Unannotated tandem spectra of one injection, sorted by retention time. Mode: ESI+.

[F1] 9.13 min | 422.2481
| m/z | rel. int. |
|---|---|
| 422.248 | 11 |
| 420.312 | 7 |
| 263.111 | 6 |
| 237.093 | 12 |
| 235.076 | 7 |
| 223.077 | 7 |
| 193.064 | 6 |
| 181.065 | 7 |
| 177.067 | 10 |
| 165.066 | 6 |
| 163.051 | 7 |
| 123.016 | 10 |
| 115.103 | 8 |
| 114.101 | 100 |

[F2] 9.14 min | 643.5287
| m/z | rel. int. |
|---|---|
| 641.580 | 7 |
| 641.524 | 9 |
| 641.418 | 5 |
| 640.602 | 4 |
| 640.551 | 11 |
| 640.507 | 16 |
| 606.434 | 3 |
| 585.479 | 3 |
| 318.237 | 25 |
| 317.235 | 100 |
| 311.282 | 4 |
| 283.246 | 5 |
| 197.059 | 4 |
| 105.043 | 7 |

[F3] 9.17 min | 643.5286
| m/z | rel. int. |
|---|---|
| 643.532 | 7 |
| 641.577 | 11 |
| 641.516 | 19 |
| 640.512 | 23 |
| 640.417 | 5 |
| 349.265 | 6 |
| 323.138 | 6 |
| 318.238 | 26 |
| 317.235 | 100 |
| 283.256 | 5 |
| 197.058 | 5 |
| 181.061 | 6 |
| 156.116 | 6 |
| 123.013 | 6 |

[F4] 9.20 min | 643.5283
| m/z | rel. int. |
|---|---|
| 643.535 | 6 |
| 641.567 | 11 |
| 641.518 | 11 |
| 641.355 | 4 |
| 641.318 | 4 |
| 640.516 | 23 |
| 349.264 | 6 |
| 318.241 | 22 |
| 317.235 | 100 |
| 283.254 | 6 |
| 237.092 | 4 |
| 184.870 | 4 |
| 123.015 | 6 |
| 105.041 | 5 |

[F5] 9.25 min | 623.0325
| m/z | rel. int. |
|---|---|
| 623.032 | 99 |
| 558.014 | 34 |
| 541.008 | 9 |
| 540.005 | 100 |
| 477.986 | 30 |
| 475.989 | 18 |
| 457.982 | 7 |
| 455.984 | 19 |
| 415.967 | 14 |
| 413.972 | 12 |
| 393.965 | 22 |
| 351.953 | 8 |
| 331.945 | 14 |
| 289.933 | 8 |

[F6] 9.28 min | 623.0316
| m/z | rel. int. |
|---|---|
| 623.031 | 100 |
| 558.016 | 29 |
| 541.009 | 13 |
| 540.004 | 89 |
| 477.986 | 31 |
| 475.990 | 16 |
| 457.978 | 5 |
| 455.985 | 17 |
| 415.968 | 13 |
| 413.971 | 10 |
| 393.963 | 22 |
| 351.951 | 9 |
| 331.946 | 9 |
| 289.932 | 7 |

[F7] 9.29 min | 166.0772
| m/z | rel. int. |
|---|---|
| 148.063 | 12 |
| 125.061 | 11 |
| 124.061 | 100 |
| 123.064 | 18 |
| 108.021 | 5 |
| 107.033 | 15 |
| 91.024 | 7 |
| 83.029 | 11 |

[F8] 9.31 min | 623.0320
| m/z | rel. int. |
|---|---|
| 623.032 | 94 |
| 620.541 | 5 |
| 558.015 | 30 |
| 541.007 | 10 |
| 540.004 | 100 |
| 477.985 | 35 |
| 475.988 | 18 |
| 455.985 | 16 |
| 415.966 | 11 |
| 413.970 | 12 |
| 393.964 | 20 |
| 351.952 | 9 |
| 331.945 | 10 |
| 289.930 | 5 |

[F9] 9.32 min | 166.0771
| m/z | rel. int. |
|---|---|
| 166.076 | 6 |
| 148.060 | 5 |
| 125.062 | 6 |
| 124.061 | 100 |
| 123.063 | 11 |
| 121.061 | 4 |
| 109.047 | 4 |
| 108.020 | 3 |
| 107.034 | 6 |
| 83.029 | 10 |
| 81.012 | 3 |

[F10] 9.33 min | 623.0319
| m/z | rel. int. |
|---|---|
| 623.032 | 100 |
| 558.016 | 28 |
| 541.008 | 12 |
| 540.004 | 90 |
| 477.986 | 35 |
| 475.990 | 19 |
| 457.979 | 6 |
| 455.983 | 18 |
| 415.967 | 12 |
| 413.970 | 12 |
| 393.964 | 18 |
| 353.946 | 6 |
| 351.951 | 10 |
| 331.944 | 10 |

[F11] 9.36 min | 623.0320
| m/z | rel. int. |
|---|---|
| 623.032 | 100 |
| 558.015 | 30 |
| 541.004 | 11 |
| 540.004 | 95 |
| 477.986 | 37 |
| 475.991 | 21 |
| 455.983 | 20 |
| 415.968 | 14 |
| 413.971 | 13 |
| 393.964 | 21 |
| 351.951 | 10 |
| 331.944 | 13 |
| 289.931 | 7 |
| 125.966 | 6 |

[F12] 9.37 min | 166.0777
| m/z | rel. int. |
|---|---|
| 166.076 | 4 |
| 164.095 | 3 |
| 148.057 | 3 |
| 125.059 | 6 |
| 125.046 | 5 |
| 124.061 | 100 |
| 123.066 | 9 |
| 109.045 | 2 |
| 108.040 | 2 |
| 107.032 | 12 |
| 106.036 | 4 |
| 83.029 | 11 |

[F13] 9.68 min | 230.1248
| m/z | rel. int. |
|---|---|
| 230.125 | 100 |
| 189.092 | 9 |
| 149.060 | 41 |
| 148.063 | 23 |
| 145.928 | 6 |
| 134.935 | 7 |
| 128.938 | 17 |
| 124.061 | 65 |
| 120.939 | 11 |
| 119.946 | 13 |
| 118.942 | 23 |
| 116.926 | 11 |
| 107.033 | 21 |
| 100.928 | 11 |

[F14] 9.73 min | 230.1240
| m/z | rel. int. |
|---|---|
| 230.124 | 100 |
| 189.094 | 13 |
| 172.067 | 9 |
| 150.934 | 7 |
| 149.059 | 28 |
| 148.064 | 16 |
| 145.934 | 5 |
| 132.056 | 6 |
| 124.061 | 87 |
| 118.940 | 17 |
| 107.035 | 19 |
| 82.033 | 6 |

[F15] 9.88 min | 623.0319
| m/z | rel. int. |
|---|---|
| 623.032 | 100 |
| 558.015 | 28 |
| 541.006 | 9 |
| 540.004 | 88 |
| 477.986 | 31 |
| 475.990 | 19 |
| 457.979 | 6 |
| 455.983 | 17 |
| 415.966 | 11 |
| 413.972 | 12 |
| 393.964 | 19 |
| 351.951 | 8 |
| 331.945 | 10 |
| 289.931 | 5 |

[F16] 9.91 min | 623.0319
| m/z | rel. int. |
|---|---|
| 623.031 | 100 |
| 558.015 | 31 |
| 541.007 | 10 |
| 540.004 | 92 |
| 477.985 | 35 |
| 475.991 | 20 |
| 457.978 | 6 |
| 455.983 | 18 |
| 415.967 | 14 |
| 413.971 | 12 |
| 393.964 | 20 |
| 351.951 | 8 |
| 331.944 | 10 |
| 289.932 | 6 |

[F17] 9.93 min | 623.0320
| m/z | rel. int. |
|---|---|
| 623.032 | 100 |
| 558.015 | 30 |
| 541.006 | 10 |
| 540.004 | 92 |
| 477.985 | 36 |
| 475.991 | 21 |
| 457.978 | 7 |
| 455.984 | 19 |
| 415.967 | 13 |
| 413.971 | 12 |
| 393.965 | 21 |
| 351.951 | 8 |
| 331.945 | 12 |
| 289.932 | 7 |

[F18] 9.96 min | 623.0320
| m/z | rel. int. |
|---|---|
| 623.032 | 100 |
| 558.016 | 30 |
| 541.007 | 10 |
| 540.004 | 89 |
| 477.986 | 35 |
| 475.991 | 20 |
| 457.978 | 6 |
| 455.983 | 18 |
| 415.966 | 13 |
| 413.971 | 14 |
| 393.965 | 22 |
| 351.952 | 8 |
| 331.944 | 12 |
| 289.932 | 7 |

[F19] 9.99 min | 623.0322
| m/z | rel. int. |
|---|---|
| 623.032 | 100 |
| 558.016 | 29 |
| 541.006 | 10 |
| 540.004 | 90 |
| 477.986 | 33 |
| 475.990 | 20 |
| 457.980 | 5 |
| 455.984 | 18 |
| 415.967 | 11 |
| 413.972 | 12 |
| 393.965 | 19 |
| 351.952 | 8 |
| 331.945 | 11 |
| 289.931 | 6 |

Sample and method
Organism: Moorena bouillonii
Mass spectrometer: impact HD
Material: cyanobacterial biomass
Extract: dichloromethane-methanol (2:1)
Shrimp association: shrimp
Setting: Guam
Latitude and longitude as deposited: 13.32 N, 144.65 E
Study: Moorena bouillonii extracts
